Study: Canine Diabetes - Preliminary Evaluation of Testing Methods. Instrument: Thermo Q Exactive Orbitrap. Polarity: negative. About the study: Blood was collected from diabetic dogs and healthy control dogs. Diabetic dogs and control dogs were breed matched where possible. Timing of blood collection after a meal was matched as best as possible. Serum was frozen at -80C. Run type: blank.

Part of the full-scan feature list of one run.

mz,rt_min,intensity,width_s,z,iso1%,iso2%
118.0160,0.05,1.0e7,1,-,-,-
136.0265,0.05,3.0e6,1,-,-,-
117.0209,0.05,2.6e6,1,-,-,-
116.0256,0.05,2.0e6,1,-,-,-
112.0153,0.05,1.6e6,1,1,3,-
131.0364,0.05,1.5e6,1,-,-,-
111.0313,0.05,1.2e6,1,-,-,-
142.0160,0.05,1.0e6,1,-,-,-
130.0411,0.05,8.0e5,1,-,-,-
150.0423,0.05,7.4e5,1,-,-,-
109.0156,0.05,6.4e5,1,-,-,-
120.0205,0.05,5.8e5,1,-,-,-
128.0105,0.05,4.9e5,1,-,-,-
123.0314,0.05,4.5e5,1,-,-,-
108.0204,0.05,4.1e5,1,-,-,-
126.0313,0.05,3.2e5,1,-,-,-
119.0251,0.05,2.3e5,1,-,-,-
127.0178,0.05,2.2e5,2,-,-,-
124.0154,0.05,2.0e5,1,-,-,-
93.0204,0.05,1.9e6,1,-,-,-
108.0315,0.05,1.5e6,1,-,-,-
135.0426,0.05,1.2e6,1,-,-,-
107.0363,0.05,1.1e6,1,-,-,-
120.0317,0.05,8.4e5,1,-,-,-
145.0520,0.05,5.2e5,2,-,-,-
119.0364,0.05,5.0e5,1,-,-,-
159.0425,0.05,5.0e5,1,-,-,-
121.0157,0.05,4.8e5,1,-,-,-
163.9082,0.05,4.7e5,1,-,-,-
160.0271,0.05,4.6e5,1,-,-,-
126.9361,0.05,4.0e5,1,-,-,-
134.0473,0.05,3.9e5,1,-,-,-
135.0315,0.05,3.8e5,2,-,-,-
174.0534,0.05,3.7e5,1,-,-,-
90.0094,0.05,3.4e5,1,-,-,-
165.9060,0.05,3.4e5,1,-,-,-
134.0361,0.05,3.3e5,2,-,-,-
110.0360,0.05,3.1e5,2,-,-,-
200.0440,0.05,2.5e5,1,-,-,-
94.0044,0.05,2.3e5,1,-,-,-
83.0358,0.05,2.3e5,1,-,-,-
188.0327,0.05,2.2e5,1,-,-,-
184.0378,0.05,2.0e5,1,-,-,-
179.0569,0.05,1.9e5,1,-,-,-
199.0486,0.05,1.9e5,1,-,-,-
202.0484,0.05,1.9e5,1,-,-,-
149.0469,0.05,1.8e5,2,-,-,-
148.0266,0.05,1.7e5,1,-,-,-
189.0532,0.05,1.7e5,1,-,-,-
106.0410,0.06,4.5e6,1,1,6,-
82.9537,0.06,8.2e5,1,-,-,-
163.8975,0.06,6.1e5,1,-,-,-
174.8871,0.06,5.7e5,1,-,-,-
134.8948,0.06,5.4e5,1,-,-,-
109.0407,0.06,4.9e5,2,-,-,-
150.9416,0.06,4.4e5,1,-,-,-
165.0412,0.06,3.1e5,1,-,-,-
84.9507,0.06,2.7e5,1,-,-,-
123.9021,0.06,2.5e5,1,-,-,-
163.0626,0.06,2.5e5,1,-,-,-
149.9945,0.06,2.3e5,1,-,-,-
148.0517,0.06,2.2e5,1,-,-,-
159.0676,0.06,1.7e5,1,-,-,-
112.9856,0.06,1.4e7,1,1,2,1
116.9286,0.06,1.2e7,1,-,-,-
144.9235,0.06,2.6e6,1,-,-,-
100.9334,0.06,2.2e6,1,-,-,-
173.9262,0.06,1.6e6,1,-,-,-
248.9605,0.06,1.6e6,1,1,5,-
117.9287,0.06,1.4e6,1,-,-,-
129.9364,0.06,1.3e6,1,-,-,-
184.9159,0.06,8.3e5,1,-,-,-
802.5609,0.06,8.3e5,1,1,44,18
316.9478,0.06,7.4e5,1,-,-,-
854.5923,0.06,6.4e5,1,1,59,16
115.9208,0.06,5.9e5,1,-,-,-
114.9339,0.06,5.4e5,1,-,-,-
828.5760,0.06,4.0e5,1,1,47,-
109.9860,0.06,3.7e5,1,-,-,-
146.9233,0.06,3.6e5,1,-,-,-
118.9272,0.06,2.7e5,1,-,-,-
384.9354,0.06,2.7e5,1,-,-,-
99.9255,0.06,2.2e5,1,-,-,-
129.9758,0.06,1.8e5,1,-,-,-
180.9731,0.07,1.9e6,1,1,3,-
258.9157,0.07,5.5e5,1,-,-,-
132.8680,0.07,5.0e5,1,-,-,-
134.8655,0.07,4.3e5,1,-,-,-
326.9034,0.07,4.1e5,1,-,-,-
394.8907,0.07,3.1e5,1,-,-,-
310.9311,0.07,2.9e5,1,-,-,-
128.9597,0.07,2.0e5,1,-,-,-
121.0296,0.07,2.0e5,1,-,-,-
190.9285,0.07,3.2e6,1,1,3,14
146.9387,0.07,2.0e6,1,-,-,-
187.9288,0.07,1.2e6,1,1,20,14
242.9434,0.07,6.5e5,1,-,-,-
143.9390,0.07,6.4e5,1,-,-,-
178.9778,0.07,3.6e5,1,-,-,-
125.0357,0.07,3.5e5,1,-,-,-
107.0250,0.07,3.2e5,1,-,-,-
152.9785,0.07,3.1e5,3,-,-,-
231.9316,0.07,2.6e5,2,-,-,-
111.0200,0.07,2.5e5,1,-,-,-
102.9488,0.07,2.4e5,1,-,-,-
164.9570,0.07,2.2e5,1,-,-,-
140.0466,0.07,2.1e5,1,-,-,-
152.0466,0.07,1.9e5,1,-,-,-
240.9109,0.07,1.8e5,1,-,-,-
83.0246,0.07,1.5e6,2,-,-,-
84.0087,0.07,3.1e5,1,-,-,-
123.0201,0.07,1.8e5,3,-,-,-
88.0037,0.08,1.5e6,3,-,-,-
130.0146,0.08,4.0e5,7,-,-,-
103.0034,0.08,2.5e5,10,-,-,-
178.8840,0.08,1.9e5,15,-,-,-
161.0455,0.09,5.1e5,8,1,7,-
160.8420,0.10,7.1e5,9,-,-,-
162.8391,0.10,6.8e5,9,-,-,-
207.0509,0.10,4.0e5,8,1,9,-
164.9272,0.10,3.5e5,28,-,-,-
164.8360,0.10,2.2e5,9,-,-,-
197.8079,0.12,1.7e5,10,-,-,-
92.0250,0.14,5.2e5,11,-,-,-
72.9925,0.14,5.1e5,28,-,-,-
114.0196,0.14,1.8e5,29,-,-,-
100.0037,0.16,1.3e6,28,-,-,-
103.0146,0.17,1.8e5,90,-,-,-
112.9990,0.20,2.8e5,68,-,-,-
118.9986,0.36,6.0e5,34,-,-,-
178.9833,0.42,2.0e5,25,-,-,-
96.9693,0.51,4.0e5,34,-,-,-
298.9166,0.53,2.7e5,26,-,-,-
256.9550,0.55,5.9e5,3,1,7,-
207.8366,0.55,3.5e5,3,-,-,-
270.9287,0.55,2.4e5,2,1,5,-
308.9251,0.55,1.8e5,2,-,-,-
178.9777,0.55,9.3e6,2,1,3,2
206.9725,0.55,3.1e6,2,1,4,2
176.9621,0.55,2.5e6,2,1,3,-
150.9828,0.55,1.7e6,2,1,3,-
195.8109,0.55,9.3e5,3,1,3,-
162.8391,0.55,9.1e5,3,1,3,33
204.9568,0.55,7.2e5,2,1,5,-
228.9599,0.55,6.5e5,4,1,6,-
199.8050,0.55,5.6e5,3,-,-,-
148.9671,0.55,5.2e5,2,1,2,-
238.9569,0.55,3.7e5,2,1,5,-
266.9528,0.55,2.3e5,2,-,-,-
196.9439,0.55,2.2e5,2,-,-,-
210.9620,0.55,1.9e5,2,-,-,-
254.9395,0.55,1.7e5,3,-,-,-
202.9413,0.55,7.2e6,3,1,5,2
197.8079,0.55,1.2e6,3,-,-,-
160.8421,0.55,1.0e6,3,-,-,-
168.9490,0.55,4.2e5,2,1,2,32
230.9362,0.55,4.2e5,2,1,5,3
205.8396,0.55,3.5e5,3,-,-,-
314.9187,0.55,3.4e5,3,1,9,-
164.9625,0.56,1.7e5,3,-,-,-
170.8332,0.58,1.1e6,2,1,5,67
168.8362,0.58,7.2e5,2,-,-,-
174.9560,0.58,2.9e6,34,1,4,-
152.9785,0.58,7.1e5,3,1,3,10
262.9355,0.58,5.7e5,5,-,-,-
158.9785,0.58,4.7e5,3,1,11,13
232.9027,0.58,4.1e5,33,1,8,11
172.9404,0.58,3.8e5,4,1,5,-
156.9628,0.58,2.0e5,3,1,12,16
290.9479,0.58,1.8e5,3,1,23,19
88.9656,0.58,1.7e5,7,-,-,-
218.9457,0.59,7.6e5,27,1,5,-
178.9577,0.59,3.3e5,3,-,-,-
222.9475,0.59,3.1e5,3,1,6,13
306.9254,0.59,1.3e6,4,1,7,-
146.9612,0.59,4.5e5,4,-,-,-
150.9628,0.59,4.0e5,3,-,-,-
134.8654,0.60,1.2e6,3,-,-,-
132.8679,0.60,1.1e6,3,-,-,-
136.8629,0.60,4.2e5,3,-,-,-
188.9128,0.60,4.1e5,34,-,-,-
322.8978,0.60,2.5e5,33,1,10,15
222.9354,0.60,2.2e5,3,-,-,-
216.9299,0.60,1.8e5,5,-,-,-
72.9925,0.62,3.5e5,6,-,-,-
418.9029,0.62,2.0e5,4,1,10,-
242.9433,0.63,4.5e5,5,1,5,-
240.9278,0.63,2.5e5,8,-,-,-
123.9021,0.63,1.9e5,4,-,-,-
164.9569,0.63,1.8e5,5,-,-,-
201.9686,0.63,4.0e5,4,-,-,-
310.9312,0.63,2.3e5,4,-,-,-
424.9198,0.64,1.4e6,3,-,-,-
268.9526,0.64,6.2e5,3,-,-,-
446.9030,0.64,5.3e5,3,-,-,-
128.9805,0.64,3.2e5,4,-,-,-
114.9362,0.64,2.9e5,2,-,-,-
104.9537,0.64,2.7e5,4,-,-,-
378.9182,0.64,2.4e5,3,-,-,-
313.9460,0.64,1.7e5,3,-,-,-
314.9322,0.64,1.9e6,2,1,6,-
102.9566,0.64,7.6e5,3,-,-,-
382.9198,0.64,6.7e5,2,1,9,-
450.9072,0.64,5.3e5,2,1,10,-
586.8815,0.64,2.6e5,2,-,-,-
236.9160,0.64,1.9e5,3,-,-,-
170.9443,0.64,1.9e5,3,-,-,-
442.8970,0.64,1.7e5,2,-,-,-
112.9856,0.65,2.0e7,3,1,2,1
248.9603,0.65,5.4e6,2,1,5,2
316.9478,0.65,3.9e6,2,1,6,2
180.9730,0.65,3.5e6,2,1,4,1
246.9447,0.65,2.5e6,3,1,5,-
384.9353,0.65,2.2e6,2,1,7,3
452.9228,0.65,1.6e6,1,1,9,4
520.9100,0.65,1.1e6,1,1,9,4
224.9628,0.65,9.7e5,3,-,-,-
84.9903,0.65,6.9e5,4,-,-,-
588.8975,0.65,6.4e5,1,1,11,5
238.9316,0.65,4.3e5,3,1,5,-
518.8943,0.65,3.7e5,2,1,11,-
448.8909,0.65,3.5e5,2,1,8,-
656.8853,0.65,3.2e5,1,1,11,-
516.8784,0.65,2.5e5,2,1,15,-
374.9080,0.65,2.4e5,2,-,-,-
724.8727,0.65,2.2e5,1,1,10,-
304.9031,0.65,2.1e5,3,-,-,-
400.9092,0.65,2.0e5,1,-,-,-
332.9218,0.65,2.0e5,2,-,-,-
468.8930,0.65,1.9e5,1,-,-,-
654.8699,0.65,1.8e5,1,1,26,-
264.9342,0.65,1.7e5,2,-,-,-
584.8659,0.65,1.7e5,2,1,20,-
156.9754,0.65,4.9e6,3,1,3,-
290.9347,0.65,1.0e6,3,1,5,-
536.8971,0.65,7.2e5,3,-,-,-
334.9247,0.65,6.0e5,3,-,-,-
358.9223,0.65,5.6e5,2,1,7,5
380.9040,0.65,4.5e5,2,1,10,-
648.8752,0.65,4.3e5,2,1,16,-
402.9119,0.65,3.0e5,3,1,10,-
308.9155,0.65,2.3e5,3,-,-,-
312.9425,0.66,2.3e6,3,-,-,-
340.9369,0.66,1.8e5,3,1,7,-
200.9652,0.66,8.3e6,4,-,-,-
110.9699,0.66,3.1e6,5,-,-,-
92.0066,0.66,1.7e5,22,-,-,-
228.9600,0.67,6.8e5,5,-,-,-
418.9028,0.68,2.4e5,313,1,15,11
172.9578,0.69,1.7e6,2,-,-,-
218.9631,0.69,1.0e6,2,-,-,-
232.9244,0.69,4.8e5,2,-,-,-
72.9925,0.69,4.6e5,121,1,4,-
340.9304,0.69,2.6e5,2,1,16,11
173.9573,0.69,1.9e5,2,-,-,-
220.9394,0.70,1.4e6,10,1,6,-
262.9529,0.70,3.0e5,2,-,-,-
400.8969,0.70,2.8e5,2,1,21,18
278.9298,0.70,1.8e5,2,-,-,-
208.9345,0.70,5.2e5,2,-,-,-
310.9019,0.70,4.2e5,2,-,-,-
140.9861,0.70,2.9e5,2,-,-,-
210.9313,0.70,2.1e5,2,-,-,-
298.9166,0.71,4.8e5,2,1,14,-
255.8220,0.72,2.6e5,1,-,-,-
257.8189,0.72,2.5e5,1,-,-,-
179.0561,0.72,2.2e5,2,1,7,-
215.0327,0.73,2.6e5,2,1,7,31
146.9466,0.73,4.5e5,3,-,-,-
203.9832,0.73,3.3e5,4,-,-,-
178.8840,0.73,2.6e5,3,-,-,-
88.9652,0.73,1.8e5,7,-,-,-
197.8079,0.73,2.7e6,2,1,2,46
195.8109,0.73,2.2e6,2,-,-,-
204.9795,0.73,1.3e6,4,1,5,2
164.9272,0.73,5.7e5,3,1,3,33
92.9276,0.73,2.0e5,2,-,-,-
154.8985,0.73,1.9e5,2,-,-,-
80.9744,0.74,3.7e5,2,-,-,-
82.9714,0.74,1.7e5,2,-,-,-
132.9950,0.74,1.2e6,4,1,2,-
160.8420,0.74,8.5e5,3,1,3,101
164.8360,0.74,2.5e5,3,-,-,-
202.9983,0.74,3.3e6,2,-,-,-
202.0019,0.74,2.4e6,2,-,-,-
247.0050,0.74,9.4e5,2,-,-,-
246.0087,0.74,8.8e5,2,-,-,-
177.0019,0.74,7.9e5,2,-,-,-
201.0055,0.74,6.0e5,2,-,-,-
176.0055,0.74,4.0e5,2,-,-,-
205.0135,0.74,3.4e5,2,-,-,-
245.0123,0.74,3.3e5,2,-,-,-
131.9986,0.74,3.1e5,4,-,-,-
290.0157,0.74,2.8e5,2,-,-,-
204.0171,0.74,2.8e5,1,-,-,-
104.0206,0.74,2.4e5,2,-,-,-
140.9939,0.74,2.3e5,2,1,17,36
291.0120,0.74,2.3e5,2,-,-,-
114.9843,0.75,3.5e5,3,-,-,-
105.0169,0.75,4.8e5,2,-,-,-
204.9938,0.75,4.3e5,3,-,-,-
203.9976,0.75,3.2e5,3,-,-,-
190.9983,0.76,2.2e5,3,-,-,-
190.0019,0.76,1.8e5,3,-,-,-
232.9744,0.78,4.9e5,6,1,7,2
188.9128,0.86,3.0e5,308,-,-,-
88.9652,0.93,1.9e5,16,-,-,-
92.0066,1.03,1.7e5,2,-,-,-
133.0142,1.06,4.2e5,3,-,-,-
322.8977,1.06,2.2e5,307,-,-,-
88.9654,1.08,2.0e5,3,-,-,-
232.9026,1.11,3.2e5,305,1,6,-
88.9651,1.14,2.0e5,17,-,-,-
92.0066,1.15,1.7e5,8,-,-,-
89.0108,1.20,1.7e5,3,-,-,-
89.0237,1.22,5.7e5,3,1,3,-
112.9855,1.24,1.5e7,4,1,2,1
92.0066,1.28,1.9e5,8,-,-,-
198.9363,1.30,1.9e5,412,-,-,-
89.0109,1.43,1.7e5,4,-,-,-
92.0066,1.54,1.7e5,15,-,-,-
89.0096,1.61,2.2e5,26,-,-,-
92.0066,1.83,1.8e5,9,-,-,-
92.0066,1.86,1.7e5,1,-,-,-
172.9404,2.00,2.8e5,370,-,-,-
96.9598,2.01,3.3e5,32,-,-,-
92.0066,2.10,1.8e5,5,-,-,-
89.0099,2.13,2.3e5,24,-,-,-
92.0066,2.18,1.8e5,4,-,-,-
92.0066,2.21,1.9e5,5,-,-,-
88.9653,2.22,2.3e5,16,-,-,-
92.0066,2.30,1.8e5,6,-,-,-
92.0066,2.39,1.8e5,1,-,-,-
92.0066,2.42,1.8e5,2,-,-,-
92.0066,2.51,1.7e5,2,-,-,-
92.0066,2.59,1.9e5,5,-,-,-
89.0095,2.60,2.2e5,10,-,-,-
92.0066,2.64,1.8e5,3,-,-,-
92.0066,2.71,1.7e5,2,-,-,-
92.0066,2.73,1.8e5,1,-,-,-
88.9652,2.77,2.5e5,32,-,-,-
89.0097,2.82,2.3e5,31,-,-,-
92.0066,2.95,1.9e5,18,-,-,-
298.9166,3.06,1.8e5,298,-,-,-
92.0066,3.19,1.8e5,8,-,-,-
92.0066,3.28,1.9e5,6,-,-,-
88.9652,3.32,2.3e5,10,-,-,-
89.0097,3.33,2.2e5,6,-,-,-
92.0066,3.43,1.9e5,9,-,-,-
202.9413,3.49,2.4e5,312,-,-,-
89.0097,3.58,2.3e5,12,-,-,-
89.0095,3.66,2.5e5,6,-,-,-
92.0066,3.68,1.9e5,15,-,-,-
88.9653,3.71,2.4e5,11,-,-,-
92.0066,3.80,1.8e5,2,-,-,-
88.9653,3.94,2.4e5,9,-,-,-
89.0108,3.95,1.9e5,3,-,-,-
89.0098,4.02,2.4e5,20,-,-,-
92.0066,4.05,2.0e5,20,-,-,-
88.9653,4.06,2.4e5,5,-,-,-
92.0066,4.21,1.8e5,5,-,-,-
218.9457,4.22,5.6e5,387,-,-,-
88.9654,4.28,2.4e5,12,-,-,-
88.9649,4.33,2.0e5,4,-,-,-
92.0066,4.55,1.9e5,18,-,-,-
89.0096,4.58,2.3e5,8,-,-,-
92.0066,4.59,1.8e5,2,-,-,-
116.9829,4.67,6.1e6,317,-,-,-
92.0066,4.68,1.9e5,8,-,-,-
88.9653,4.69,2.6e5,10,-,-,-
134.9937,4.72,2.9e5,281,-,-,-
306.9254,4.74,1.3e6,328,-,-,-
92.0066,4.76,1.9e5,7,-,-,-
89.0753,4.81,1.8e5,4,-,-,-
89.0098,4.82,2.3e5,12,-,-,-
88.9657,4.85,2.3e5,7,-,-,-
92.0066,4.87,1.7e5,1,-,-,-
186.9648,4.91,2.1e5,318,-,-,-
88.9876,4.92,6.3e7,331,1,2,-
178.9835,4.98,3.8e5,303,-,-,-
220.9393,4.99,1.3e6,320,-,-,-
262.9355,4.99,5.4e5,344,-,-,-
92.0066,5.08,1.9e5,17,-,-,-
92.0066,5.18,2.0e5,7,-,-,-
88.9651,5.19,2.4e5,2,-,-,-
92.0066,5.32,1.9e5,9,-,-,-
90.9920,5.40,5.8e5,330,1,3,-
117.9863,5.40,2.2e5,305,-,-,-
89.0097,5.42,2.4e5,9,-,-,-
88.9653,5.46,2.5e5,9,-,-,-
88.9652,5.48,2.0e5,4,-,-,-
92.0066,5.49,1.9e5,9,-,-,-
88.9654,5.56,2.3e5,8,-,-,-
118.9985,5.57,7.8e5,326,-,-,-
92.0066,5.58,2.0e5,7,-,-,-
89.0097,5.68,2.2e5,15,-,-,-
92.0066,5.69,1.8e5,1,-,-,-
92.0066,5.70,1.8e5,2,-,-,-
88.9652,5.74,2.0e5,7,-,-,-
92.0066,5.81,2.0e5,6,-,-,-
